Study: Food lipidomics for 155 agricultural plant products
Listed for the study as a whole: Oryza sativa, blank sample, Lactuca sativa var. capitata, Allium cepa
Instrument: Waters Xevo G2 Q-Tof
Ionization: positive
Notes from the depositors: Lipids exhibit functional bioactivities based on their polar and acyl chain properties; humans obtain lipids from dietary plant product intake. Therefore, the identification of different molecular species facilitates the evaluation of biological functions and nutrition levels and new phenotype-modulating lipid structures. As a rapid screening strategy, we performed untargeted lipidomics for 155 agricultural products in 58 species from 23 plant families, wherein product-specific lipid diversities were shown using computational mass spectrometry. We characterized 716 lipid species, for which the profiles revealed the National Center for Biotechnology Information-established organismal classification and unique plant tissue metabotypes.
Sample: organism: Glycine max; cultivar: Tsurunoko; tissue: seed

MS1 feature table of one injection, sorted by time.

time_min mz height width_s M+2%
11.60 237.1874 9.6e2 2 -
11.60 261.1519 5.9e2 3 -
11.60 209.1150 5.7e2 1 -
11.60 205.0872 5.5e2 2 -
11.61 211.1355 7.2e2 2 -
11.61 195.1178 9.3e2 2 -
11.62 901.7961 8.3e2 3 -
11.62 413.2629 7.8e2 3 -
11.62 114.0902 7.5e2 3 -
11.62 111.0950 7.0e2 2 -
11.62 896.7640 1.7e3 2 -
11.62 1043.9472 1.3e3 1 -
11.62 413.2715 1.0e3 2 -
11.62 899.8065 6.5e2 3 -
11.62 166.9588 6.9e2 4 -
11.62 309.2276 6.0e2 7 -
11.63 399.3499 1.1e3 1 -
11.63 716.5174 7.2e2 3 -
11.63 171.1565 6.9e2 2 -
11.63 477.3653 6.6e2 3 -
11.63 213.1116 5.9e2 4 -
11.63 167.1056 5.7e2 2 -
11.64 149.9337 1.5e3 2 -
11.64 715.5123 7.3e2 2 -
11.64 117.0922 6.7e2 2 -
11.64 141.0915 5.6e2 4 -
11.64 211.1296 8.6e2 1 -
11.64 139.0446 8.2e2 1 -
11.64 156.1083 7.5e2 1 -
11.64 293.1848 5.7e2 2 -
11.65 252.1853 8.6e2 2 -
11.65 183.1008 7.4e2 1 -
11.65 293.1753 5.8e2 3 -
11.65 393.2863 7.2e2 2 -
11.65 255.1595 7.0e2 6 -
11.66 197.1200 8.0e2 2 -
11.66 251.1850 1.7e3 3 -
11.66 227.1281 1.1e3 13 -
11.66 213.1148 7.0e2 2 -
11.66 899.7752 1.3e3 4 -
11.66 151.0975 9.8e2 4 -
11.66 449.3393 7.0e2 1 -
11.66 130.1582 5.6e2 3 -
11.67 902.8068 1.1e3 2 -
11.67 157.0841 8.3e2 2 -
11.67 260.1444 5.6e2 2 -
11.67 1004.9607 1.0e3 2 -
11.68 237.1691 9.7e2 5 -
11.68 898.7873 2.3e3 3 83
11.68 872.7724 1.8e3 3 -
11.68 420.3187 1.5e3 11 -
11.68 895.7433 1.1e3 4 -
11.68 903.8161 1.0e3 3 -
11.68 870.7536 6.9e2 6 -
11.68 114.0948 5.8e2 4 -
11.68 877.8029 5.6e2 6 -
11.68 199.1638 5.5e2 2 -
11.69 281.1707 8.9e2 1 -
11.69 413.2674 7.8e2 3 -
11.70 190.9600 1.3e3 2 -
11.70 894.7591 1.2e3 4 -
11.70 171.1011 5.7e2 1 -
11.70 898.7763 1.9e3 2 -
11.70 193.1446 1.2e3 6 -
11.70 260.1469 6.1e2 3 -
11.70 123.0823 5.5e2 5 -
11.71 399.3415 1.7e3 2 -
11.71 111.0868 6.1e2 3 -
11.71 873.7783 9.4e2 6 -
11.71 114.0910 7.7e2 1 -
11.71 156.1389 5.9e2 3 -
11.72 874.7995 9.6e2 2 -
11.72 428.3832 5.8e2 2 -
11.72 225.1103 6.3e2 2 -
11.72 269.2480 5.7e2 3 -
11.72 213.1125 5.5e2 3 -
11.73 420.3218 1.1e3 5 -
11.73 115.0733 5.7e2 1 -
11.74 714.5084 1.5e3 3 -
11.74 169.0836 1.1e3 12 -
11.74 171.1483 1.1e3 12 -
11.74 897.7906 9.2e2 2 -
11.74 205.0879 6.3e2 5 -
11.74 309.2197 5.9e2 2 -
11.75 211.1338 7.6e2 5 -
11.75 271.1558 7.5e2 2 -
11.75 338.3409 7.2e2 2 -
11.75 477.3701 6.1e2 3 -
11.75 996.9132 9.7e2 1 -
11.75 872.7677 1.5e3 10 -
11.75 874.7858 1.5e3 3 -
11.75 695.4550 9.1e2 2 -
11.75 904.8298 6.2e2 2 -
11.75 719.4654 6.2e2 2 -
11.75 185.0811 5.4e2 6 -
11.76 900.7993 2.3e3 2 -
11.76 902.8099 2.2e3 5 -
11.76 894.7507 1.7e3 2 -
11.76 875.7887 1.4e3 2 -
11.76 1012.8675 6.2e2 8 -
11.76 413.2628 5.8e2 2 -
11.76 190.9577 1.3e3 8 -
11.76 101.0588 1.0e3 2 -
11.76 169.0885 7.8e2 4 -
11.77 399.3472 9.5e2 1 -
11.77 996.8887 6.4e2 2 -
11.77 279.1611 1.6e3 2 -
11.77 450.3351 7.9e2 2 -
11.77 183.0985 7.7e2 4 -
11.78 195.1242 1.2e3 4 -
11.79 427.3684 1.5e3 2 -
11.79 227.1275 9.6e2 5 -
11.79 1018.9785 9.3e2 1 -
11.79 211.1304 6.5e2 7 -
11.79 193.1445 1.1e3 6 -
11.79 141.0923 5.9e2 5 -
11.80 898.7728 1.5e3 2 -
11.80 1007.9130 6.7e2 1 -
11.80 421.3265 6.4e2 2 -
11.80 444.4085 6.0e2 3 -
11.80 995.8957 1.6e3 5 -
11.80 420.3156 1.3e3 3 -
11.80 1031.9702 1.2e3 7 -
11.80 1016.9594 7.9e2 2 -
11.81 255.1640 8.5e2 3 -
11.81 1018.9693 7.0e2 2 -
11.81 139.0471 5.5e2 5 -
11.81 897.7556 8.4e2 3 -
11.81 1011.8616 7.1e2 6 -
11.81 309.2284 6.0e2 3 -
11.82 714.4985 1.1e3 4 -
11.82 246.1732 5.7e2 3 -
11.82 167.1028 5.5e2 2 -
11.82 392.2832 2.2e3 3 -
11.82 205.0848 6.7e2 8 -
11.84 193.1413 8.1e2 3 -
11.84 201.1131 7.5e2 4 -
11.84 182.1892 5.4e2 2 -
11.84 371.3147 8.8e2 3 -
11.85 874.7892 1.2e3 10 -
11.85 875.7889 1.1e3 2 -
11.85 153.0884 6.5e2 1 -
11.85 898.7904 2.1e3 3 -
11.85 897.7684 2.0e3 2 -
11.85 876.7975 1.5e3 3 -
11.85 171.1486 1.1e3 10 -
11.85 996.8964 8.4e2 2 -
11.85 413.2704 7.2e2 3 -
11.85 229.1416 5.9e2 5 -
11.86 714.4790 6.7e2 2 -
11.86 714.5097 1.4e3 6 -
11.86 213.1090 7.4e2 3 -
11.86 433.3273 6.2e2 2 -
11.86 896.7887 2.0e3 2 -
11.86 151.0952 1.1e3 7 -
11.86 894.7552 9.9e2 5 -
11.86 393.2955 5.5e2 4 -
11.87 195.1272 7.2e2 2 -
11.87 102.0906 7.1e2 2 -
11.87 1018.9432 7.0e2 3 -
11.87 167.0317 9.0e2 1 -
11.87 155.1064 7.8e2 3 -
11.88 898.7825 2.2e3 11 -
11.88 449.3410 1.1e3 9 -
11.88 1033.0047 7.6e2 2 -
11.89 427.3763 2.0e3 12 -
11.89 193.1382 1.3e3 4 -
11.89 399.3373 1.1e3 2 -
11.89 1021.9095 6.9e2 3 -
11.89 111.0891 5.4e2 2 -
11.89 190.9565 1.2e3 8 -
11.89 227.1301 8.1e2 4 -
11.89 477.3666 7.8e2 3 -
11.89 1197.1239 6.6e2 2 -
11.90 251.1851 1.9e3 19 -
11.90 420.3155 1.8e3 3 -
11.90 900.8014 1.6e3 4 -
11.90 197.1511 6.1e2 2 -
11.90 193.1432 1.3e3 3 -
11.90 715.5083 7.6e2 2 -
11.91 141.0896 1.0e3 2 -
11.91 188.9550 1.0e3 2 -
11.91 371.3155 8.3e2 2 -
11.92 157.0867 1.1e3 1 -
11.92 139.0413 7.8e2 2 -
11.92 875.7898 7.5e2 3 -
11.92 114.0912 7.4e2 5 -
11.93 990.9504 1.1e3 3 -
11.93 1018.9676 1.1e3 3 -
11.93 260.1467 9.0e2 1 -
11.93 420.3207 1.3e3 7 -
11.93 872.7661 1.3e3 8 -
11.93 199.1645 6.8e2 2 -
11.93 870.7561 6.5e2 5 -
11.94 229.1406 8.1e2 3 -
11.94 195.1210 6.6e2 2 -
11.94 227.1943 6.6e2 2 -
11.94 399.3434 1.3e3 3 -
11.94 1018.9415 1.1e3 2 -
11.94 185.0812 8.8e2 2 -
